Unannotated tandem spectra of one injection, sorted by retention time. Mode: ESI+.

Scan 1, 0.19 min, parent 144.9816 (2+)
<peaks>
(60.3198, 10),
(61.2307, 10),
(61.4932, 10),
(62.0293, 10),
(62.1639, 13),
(62.1943, 12),
(62.4330, 12),
(62.9297, 93),
(63.5308, 12),
(64.0912, 13),
(65.8167, 11),
(69.8640, 8),
(69.8924, 12),
(69.9666, 12),
(72.2228, 9),
(78.3560, 22),
(81.2162, 9),
(84.6521, 15),
(89.7860, 9),
(104.2808, 12),
(121.8966, 9),
(121.9659, 100),
(133.9941, 16),
(141.8681, 8),
(144.9816, 27)
</peaks>

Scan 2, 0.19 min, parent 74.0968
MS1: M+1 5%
<peaks>
(52.9576, 2),
(56.0502, 2),
(56.5176, 2),
(56.7511, 2),
(57.0454, 2),
(57.0705, 2),
(57.2225, 2),
(57.9448, 1),
(58.3103, 2),
(58.4339, 2),
(59.0510, 2),
(60.4481, 2),
(60.5772, 2),
(60.7088, 2),
(61.4963, 2),
(62.1914, 3),
(62.7073, 2),
(64.2338, 2),
(64.5160, 2),
(69.8929, 2),
(74.0969, 100)
</peaks>

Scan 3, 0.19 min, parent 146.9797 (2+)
<peaks>
(56.1684, 12),
(60.1905, 17),
(60.5776, 18),
(60.8373, 16),
(62.0729, 16),
(62.1927, 20),
(62.2972, 15),
(63.8108, 23),
(64.9278, 100),
(69.0339, 13),
(69.8853, 13),
(69.8921, 15),
(78.3561, 19),
(84.6523, 17),
(88.4564, 20),
(98.0387, 12),
(100.6428, 19),
(105.0526, 15),
(123.9642, 57),
(148.5901, 13)
</peaks>

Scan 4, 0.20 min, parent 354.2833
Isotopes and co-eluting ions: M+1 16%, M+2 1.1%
<peaks>
(51.0268, 30),
(58.0653, 41),
(59.9338, 37),
(61.8956, 54),
(69.8933, 43),
(85.9386, 33),
(103.0761, 62),
(121.8988, 44),
(133.9991, 44),
(170.8393, 39),
(302.9619, 100),
(316.2831, 37)
</peaks>

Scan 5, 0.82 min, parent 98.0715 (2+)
<peaks>
(50.7528, 37),
(60.3193, 50),
(60.5785, 49),
(61.4939, 51),
(62.1633, 40),
(62.7048, 52),
(64.5171, 47),
(67.1667, 49),
(69.8881, 53),
(70.3180, 41),
(74.8672, 39),
(78.3230, 58),
(78.3549, 100),
(84.6494, 70),
(86.6018, 37),
(88.4538, 45),
(100.6440, 44),
(115.5315, 64)
</peaks>

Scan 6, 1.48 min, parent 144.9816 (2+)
<peaks>
(50.9000, 8),
(58.0658, 8),
(58.4332, 10),
(59.6798, 10),
(59.9337, 8),
(60.4486, 7),
(61.0994, 9),
(62.1959, 9),
(62.2972, 11),
(62.7275, 9),
(62.7717, 9),
(62.9296, 100),
(63.9511, 8),
(64.0912, 9),
(64.3444, 6),
(65.3796, 7),
(69.8664, 7),
(78.3541, 16),
(78.3771, 8),
(78.7783, 8),
(84.6529, 11),
(88.4542, 16),
(121.9662, 80),
(133.9958, 11),
(144.9825, 11)
</peaks>

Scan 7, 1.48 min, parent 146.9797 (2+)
<peaks>
(57.8225, 16),
(58.5768, 15),
(59.0525, 17),
(60.0615, 23),
(60.4468, 19),
(60.8357, 17),
(62.1942, 27),
(62.7061, 37),
(64.9277, 100),
(65.5249, 23),
(69.0342, 27),
(69.8923, 24),
(74.8756, 17),
(78.3256, 16),
(78.3575, 22),
(84.6527, 27),
(86.6016, 18),
(87.1548, 19),
(87.9448, 23),
(100.6418, 26),
(114.1806, 16),
(115.5344, 19),
(123.9644, 73),
(133.9928, 19),
(153.9468, 17)
</peaks>

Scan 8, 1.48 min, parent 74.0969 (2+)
<peaks>
(56.0501, 6),
(56.7522, 4),
(56.9881, 4),
(57.0452, 4),
(59.4264, 5),
(60.4466, 6),
(60.8363, 4),
(61.2289, 4),
(62.1956, 6),
(62.8398, 4),
(62.9799, 5),
(63.1166, 7),
(64.8031, 6),
(67.9220, 4),
(74.0969, 100),
(78.3556, 7),
(84.6518, 5),
(88.3992, 4),
(88.4588, 5),
(90.4897, 4)
</peaks>

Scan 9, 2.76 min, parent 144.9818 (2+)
<peaks>
(58.9279, 15),
(59.3021, 10),
(59.6806, 10),
(60.9659, 10),
(61.4266, 10),
(62.9296, 100),
(62.9789, 14),
(63.2541, 16),
(63.3368, 9),
(64.0931, 11),
(75.5378, 9),
(78.3248, 12),
(78.3549, 20),
(79.3391, 11),
(81.1465, 12),
(82.1322, 9),
(84.6596, 17),
(85.0705, 11),
(115.1592, 10),
(115.5894, 13),
(117.7258, 10),
(121.9663, 96),
(133.9930, 16),
(144.9810, 12)
</peaks>

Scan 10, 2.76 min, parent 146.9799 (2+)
<peaks>
(52.7521, 19),
(57.9439, 22),
(58.0673, 22),
(60.7087, 21),
(61.3601, 23),
(61.3638, 25),
(61.6258, 30),
(62.1609, 21),
(62.3664, 25),
(63.8126, 24),
(64.5148, 23),
(64.9279, 82),
(67.7682, 25),
(69.0341, 63),
(69.8851, 20),
(69.8933, 26),
(72.4488, 19),
(78.3573, 34),
(84.0036, 23),
(84.6575, 29),
(85.3822, 23),
(85.7209, 25),
(88.4572, 23),
(93.8034, 21),
(95.4146, 20),
(100.6431, 31),
(101.0211, 18),
(115.5388, 29),
(123.9647, 100),
(133.9963, 25),
(157.2565, 34)
</peaks>

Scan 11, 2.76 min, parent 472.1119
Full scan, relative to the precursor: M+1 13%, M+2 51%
<peaks>
(57.0705, 100),
(59.9908, 36),
(69.8913, 19),
(80.9161, 11),
(116.0526, 56),
(172.1155, 83),
(187.0887, 13),
(187.1554, 14),
(292.2298, 13),
(302.9383, 53),
(302.9802, 21),
(422.4556, 12),
(445.1849, 12),
(462.1375, 14),
(472.1119, 100)
</peaks>

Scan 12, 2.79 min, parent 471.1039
<peaks>
(57.0705, 34),
(59.9909, 26),
(64.0923, 21),
(69.8925, 25),
(77.0522, 19),
(77.0624, 20),
(116.0529, 48),
(133.9919, 21),
(172.1148, 49),
(244.0116, 19),
(302.9493, 60),
(302.9848, 21),
(471.1054, 100)
</peaks>

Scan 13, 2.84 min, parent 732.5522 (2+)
<peaks>
(52.0935, 10),
(57.3174, 10),
(60.0815, 11),
(62.1638, 11),
(62.1973, 17),
(62.2963, 12),
(62.5693, 11),
(62.7056, 19),
(62.8414, 10),
(63.8119, 11),
(64.0921, 13),
(69.8905, 11),
(78.3560, 19),
(84.6392, 15),
(84.6571, 12),
(86.0968, 30),
(88.4587, 11),
(97.6418, 11),
(98.9846, 16),
(100.6417, 14),
(115.5345, 16),
(118.7939, 12),
(124.9998, 15),
(133.9951, 17),
(184.0728, 100),
(190.1181, 13),
(206.2597, 13),
(210.5170, 51),
(210.5429, 59),
(275.4900, 12),
(302.9727, 25),
(319.2928, 11),
(596.1254, 11),
(643.8992, 11),
(683.8967, 15),
(732.5488, 31)
</peaks>

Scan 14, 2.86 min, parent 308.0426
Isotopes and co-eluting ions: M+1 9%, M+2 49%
<peaks>
(69.0051, 17),
(80.0147, 15),
(185.0156, 16),
(215.2205, 17),
(220.7478, 15),
(283.7200, 16),
(285.0265, 100),
(302.9243, 30),
(302.9675, 84),
(308.0432, 26)
</peaks>

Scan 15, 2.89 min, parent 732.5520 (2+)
<peaks>
(55.4819, 12),
(56.4007, 11),
(57.8256, 12),
(59.3633, 15),
(60.4477, 12),
(60.9678, 14),
(61.4949, 12),
(61.8939, 16),
(62.2004, 14),
(63.3927, 13),
(64.0919, 11),
(69.8912, 17),
(78.3574, 17),
(78.3840, 13),
(83.9228, 11),
(84.6572, 14),
(84.6625, 15),
(86.0969, 44),
(87.5669, 13),
(90.4909, 23),
(92.6588, 14),
(98.9848, 14),
(100.6442, 16),
(125.0002, 21),
(128.7740, 13),
(133.9889, 13),
(157.2567, 11),
(184.0731, 100),
(211.2312, 38),
(211.2565, 73),
(226.4444, 13),
(302.9326, 20),
(302.9706, 23),
(462.1385, 13),
(622.3854, 12),
(732.5515, 53)
</peaks>

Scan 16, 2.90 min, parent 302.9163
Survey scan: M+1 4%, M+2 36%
<peaks>
(54.9183, 9),
(60.9677, 10),
(62.0280, 8),
(69.8932, 10),
(72.9984, 9),
(88.0219, 100),
(117.0090, 8),
(212.2168, 23),
(212.2426, 37),
(302.9169, 57)
</peaks>

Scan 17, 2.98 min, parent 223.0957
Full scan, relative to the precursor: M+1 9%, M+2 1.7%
<peaks>
(53.7655, 43),
(57.1064, 55),
(59.3011, 50),
(59.4284, 51),
(60.3190, 57),
(60.9680, 48),
(62.1619, 51),
(62.2000, 75),
(63.2526, 47),
(63.2559, 51),
(78.3555, 70),
(84.6587, 88),
(88.3968, 48),
(95.1600, 63),
(100.6446, 69),
(149.0234, 100),
(157.2543, 52)
</peaks>

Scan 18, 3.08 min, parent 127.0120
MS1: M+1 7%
<peaks>
(62.9780, 2),
(63.0238, 3),
(64.0927, 3),
(69.8914, 2),
(85.0694, 2),
(89.0391, 26),
(90.0468, 8),
(90.9636, 2),
(90.9699, 2),
(99.1043, 2),
(100.9972, 11),
(127.0123, 100)
</peaks>

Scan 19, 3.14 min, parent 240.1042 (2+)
<peaks>
(59.3014, 2),
(59.5530, 1),
(60.7717, 1),
(60.8371, 2),
(62.1991, 2),
(63.3926, 2),
(67.0548, 6),
(69.8927, 2),
(78.3591, 2),
(84.6626, 1),
(88.4569, 2),
(89.0390, 3),
(100.6469, 2),
(115.0544, 4),
(115.5315, 1),
(116.0620, 4),
(126.0183, 1),
(127.0123, 100),
(128.0618, 6),
(129.0697, 4),
(130.0773, 2),
(141.0702, 1),
(144.0930, 1),
(145.0649, 2),
(153.0276, 3),
(153.0694, 3),
(154.0226, 5),
(154.0772, 2),
(155.0602, 1),
(165.0279, 7),
(167.0069, 3),
(181.0588, 27),
(191.0434, 4),
(209.0536, 34),
(213.5721, 4),
(222.0856, 33)
</peaks>

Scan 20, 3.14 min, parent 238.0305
<peaks>
(57.9448, 2),
(58.0665, 1),
(61.8945, 2),
(62.0285, 1),
(67.0548, 5),
(69.8909, 1),
(89.0390, 3),
(90.0466, 1),
(99.0000, 1),
(115.0542, 4),
(116.0622, 4),
(125.0152, 100),
(128.0619, 6),
(129.0696, 4),
(130.0779, 2),
(133.9901, 2),
(141.0098, 2),
(151.0310, 3),
(152.0255, 6),
(152.0615, 2),
(153.0687, 2),
(154.0773, 3),
(163.0305, 5),
(165.0098, 3),
(179.0619, 27),
(182.9248, 1),
(189.0459, 4),
(207.0352, 2),
(207.0568, 37),
(216.2367, 4),
(220.0883, 35)
</peaks>

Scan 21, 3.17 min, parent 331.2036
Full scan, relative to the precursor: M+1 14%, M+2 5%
<peaks>
(60.9675, 15),
(65.0913, 19),
(67.0551, 22),
(69.8894, 19),
(69.9173, 16),
(100.0818, 14),
(210.1848, 20),
(211.8075, 100),
(302.9424, 25),
(318.8779, 14),
(331.2033, 40)
</peaks>

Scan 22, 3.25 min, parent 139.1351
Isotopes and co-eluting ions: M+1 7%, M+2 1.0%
<peaks>
(62.0793, 24),
(64.0919, 44),
(69.8934, 22),
(96.0810, 100)
</peaks>

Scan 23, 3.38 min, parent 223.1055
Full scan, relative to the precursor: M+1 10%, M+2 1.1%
<peaks>
(60.9679, 8),
(61.8956, 6),
(69.8927, 7),
(73.9870, 8),
(84.0015, 6),
(92.0333, 11),
(133.9913, 8),
(134.8287, 5),
(223.1054, 100)
</peaks>

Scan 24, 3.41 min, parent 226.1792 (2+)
<peaks>
(55.0550, 49),
(55.8793, 16),
(57.2246, 22),
(57.7042, 17),
(58.5523, 18),
(58.8034, 19),
(58.9272, 20),
(62.0803, 21),
(62.1614, 26),
(62.1988, 26),
(62.2975, 24),
(62.5689, 30),
(62.8418, 20),
(63.2555, 19),
(63.6714, 21),
(63.8106, 24),
(64.0924, 22),
(67.0550, 27),
(69.0706, 32),
(78.3254, 20),
(78.3539, 22),
(81.0704, 36),
(83.0861, 38),
(84.6605, 27),
(88.4539, 25),
(88.6298, 23),
(94.9596, 20),
(95.0856, 23),
(104.3255, 18),
(127.0123, 27),
(133.9952, 30),
(134.8917, 20),
(163.1481, 26),
(168.7433, 17),
(180.1745, 63),
(226.1795, 100)
</peaks>

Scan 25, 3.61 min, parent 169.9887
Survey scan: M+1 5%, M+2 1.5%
<peaks>
(59.9345, 6),
(60.0618, 6),
(61.8937, 6),
(65.0393, 9),
(69.8924, 10),
(81.9113, 5),
(92.0499, 11),
(98.9657, 6),
(111.0069, 6),
(121.9128, 6),
(133.9934, 9),
(135.0134, 7),
(162.1310, 6),
(169.9889, 100)
</peaks>

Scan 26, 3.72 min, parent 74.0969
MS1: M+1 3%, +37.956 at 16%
<peaks>
(56.0503, 5),
(60.0622, 6),
(60.8375, 5),
(62.1968, 6),
(62.2002, 5),
(62.4999, 5),
(62.6370, 5),
(62.7070, 6),
(62.7275, 6),
(63.8102, 6),
(69.0125, 5),
(69.8914, 7),
(74.0970, 100)
</peaks>

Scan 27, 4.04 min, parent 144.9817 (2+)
<peaks>
(54.3285, 11),
(54.7901, 10),
(59.3026, 11),
(61.3606, 13),
(61.4944, 12),
(62.1617, 11),
(62.2006, 17),
(62.9297, 100),
(63.3932, 13),
(69.8670, 10),
(69.8907, 14),
(69.9171, 13),
(84.6607, 17),
(87.7183, 12),
(88.4558, 19),
(90.4918, 11),
(97.4808, 10),
(102.2763, 10),
(121.9663, 96),
(133.9938, 11)
</peaks>

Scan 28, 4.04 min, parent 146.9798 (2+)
<peaks>
(59.0510, 24),
(59.6802, 33),
(61.0994, 35),
(61.2312, 32),
(61.3633, 28),
(61.8940, 27),
(62.2004, 44),
(62.2981, 36),
(62.4433, 27),
(62.5675, 30),
(62.7040, 26),
(62.8418, 42),
(64.9278, 100),
(69.0340, 72),
(78.3275, 30),
(78.3544, 38),
(78.3590, 40),
(84.6598, 49),
(86.1596, 32),
(95.9312, 30),
(100.6478, 41),
(115.4822, 28),
(115.5381, 31),
(123.9638, 98),
(133.9959, 35),
(138.2817, 26),
(157.2600, 34)
</peaks>

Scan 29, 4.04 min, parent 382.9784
<peaks>
(59.0510, 23),
(62.0799, 19),
(65.9665, 21),
(69.8900, 24),
(128.0529, 33),
(155.1948, 18),
(211.1508, 100),
(211.1767, 89),
(302.9385, 42),
(353.8364, 31)
</peaks>

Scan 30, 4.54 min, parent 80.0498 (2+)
<peaks>
(52.0932, 3),
(53.0392, 5),
(58.3171, 4),
(59.0516, 6),
(60.3202, 4),
(61.8939, 4),
(62.0808, 5),
(62.2013, 6),
(62.7051, 5),
(62.7284, 4),
(63.8101, 4),
(64.3760, 4),
(67.2504, 4),
(69.9322, 4),
(78.3569, 8),
(80.0499, 100),
(84.6630, 7),
(91.9271, 4),
(96.4492, 4)
</peaks>

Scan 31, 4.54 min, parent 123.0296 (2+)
<peaks>
(53.0393, 4),
(61.2311, 1),
(65.3797, 1),
(78.0342, 3),
(78.3547, 2),
(80.0499, 100),
(96.0447, 28),
(105.0447, 1),
(106.0289, 3)
</peaks>

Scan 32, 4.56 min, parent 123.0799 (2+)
<peaks>
(53.0392, 7),
(58.6791, 1),
(62.2014, 1),
(62.7055, 1),
(68.0503, 1),
(78.0344, 3),
(79.0421, 1),
(80.0499, 100),
(84.6607, 1),
(95.0609, 1),
(96.0447, 29),
(106.0289, 4)
</peaks>

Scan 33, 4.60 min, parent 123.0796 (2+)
<peaks>
(53.0392, 6),
(61.8951, 1),
(62.1998, 1),
(78.0343, 4),
(78.3580, 1),
(80.0500, 100),
(84.6599, 1),
(95.0609, 1),
(96.0447, 24),
(106.0291, 4)
</peaks>

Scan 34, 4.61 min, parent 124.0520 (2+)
<peaks>
(53.0394, 4),
(54.0426, 6),
(61.4957, 1),
(62.2006, 1),
(62.2976, 1),
(62.9780, 1),
(78.3536, 1),
(79.0378, 2),
(80.0499, 25),
(81.0533, 100),
(84.6613, 2),
(86.1581, 1),
(88.4530, 1),
(96.0450, 7),
(97.0480, 28),
(107.0327, 3),
(115.5337, 1),
(133.9898, 1)
</peaks>

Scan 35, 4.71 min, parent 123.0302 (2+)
<peaks>
(53.0393, 6),
(62.2972, 1),
(62.5675, 1),
(68.0499, 1),
(69.8926, 1),
(78.0344, 4),
(78.3585, 1),
(80.0499, 100),
(88.4563, 1),
(96.0447, 29),
(106.0289, 4),
(115.5403, 1)
</peaks>

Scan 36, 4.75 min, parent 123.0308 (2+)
<peaks>
(53.0392, 8),
(60.0620, 1),
(60.4478, 1),
(60.9675, 1),
(61.4946, 1),
(62.2017, 1),
(62.7042, 1),
(65.2342, 1),
(78.0345, 4),
(78.3556, 2),
(80.0500, 100),
(82.5388, 1),
(88.4546, 1),
(94.6512, 1),
(96.0447, 29),
(100.6461, 1),
(103.3018, 1),
(106.0294, 3),
(115.5351, 1),
(133.9908, 1)
</peaks>

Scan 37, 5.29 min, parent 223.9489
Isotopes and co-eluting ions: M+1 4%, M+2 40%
<peaks>
(62.0841, 5),
(69.8923, 4),
(88.0220, 66),
(134.0024, 3),
(200.9332, 100),
(213.9591, 19),
(223.9491, 10)
</peaks>

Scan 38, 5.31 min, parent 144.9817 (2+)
<peaks>
(50.2860, 9),
(51.9535, 9),
(61.4282, 9),
(62.1617, 10),
(62.2001, 11),
(62.5684, 21),
(62.9297, 100),
(65.0888, 10),
(65.2352, 11),
(67.1588, 13),
(71.1085, 10),
(76.1022, 9),
(76.5034, 11),
(78.3549, 22),
(82.7469, 10),
(83.3714, 13),
(84.6626, 14),
(85.6077, 8),
(86.8228, 8),
(87.2712, 7),
(88.4561, 12),
(88.8595, 10),
(92.4152, 8),
(100.6436, 13),
(121.9662, 82),
(126.1166, 9),
(133.9945, 12),
(144.9819, 14),
(157.2582, 13)
</peaks>

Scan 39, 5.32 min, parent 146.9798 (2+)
<peaks>
(57.1050, 19),
(57.8237, 21),
(59.3022, 19),
(60.4474, 26),
(62.1618, 25),
(62.2013, 27),
(62.9778, 22),
(63.2542, 20),
(63.6707, 21),
(64.9277, 100),
(69.0339, 53),
(69.8914, 36),
(78.3589, 22),
(80.2726, 20),
(84.6648, 36),
(88.4578, 28),
(88.5135, 24),
(96.4565, 21),
(100.6423, 26),
(103.8808, 20),
(119.4335, 17),
(123.9642, 93),
(127.9952, 17),
(133.9921, 19),
(135.9129, 21),
(157.2618, 26)
</peaks>

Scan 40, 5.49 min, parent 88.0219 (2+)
<peaks>
(56.0501, 13),
(58.9283, 1),
(59.6792, 2),
(60.4496, 1),
(60.8376, 2),
(60.9669, 2),
(61.0113, 4),
(61.3630, 2),
(61.4954, 2),
(62.1628, 1),
(62.2017, 2),
(62.7090, 2),
(62.7306, 2),
(64.9467, 2),
(69.8933, 2),
(71.9908, 6),
(72.9986, 59),
(78.3616, 2),
(80.8622, 1),
(84.6646, 2),
(88.0220, 100),
(100.6486, 2),
(104.0244, 2)
</peaks>

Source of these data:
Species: Mus musculus
MS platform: Thermo Q Exactive Orbitrap
Treatment: L-serine
Dose: 0.6 ug/g body weight
Health: oxygen-induced retinopathy
Time: postnatal day 17
Strain: C57BL/6J
Material: retina
Dataset: Exogenous L-serine supply protects against retinopathy of prematurity in a murine model
Accession: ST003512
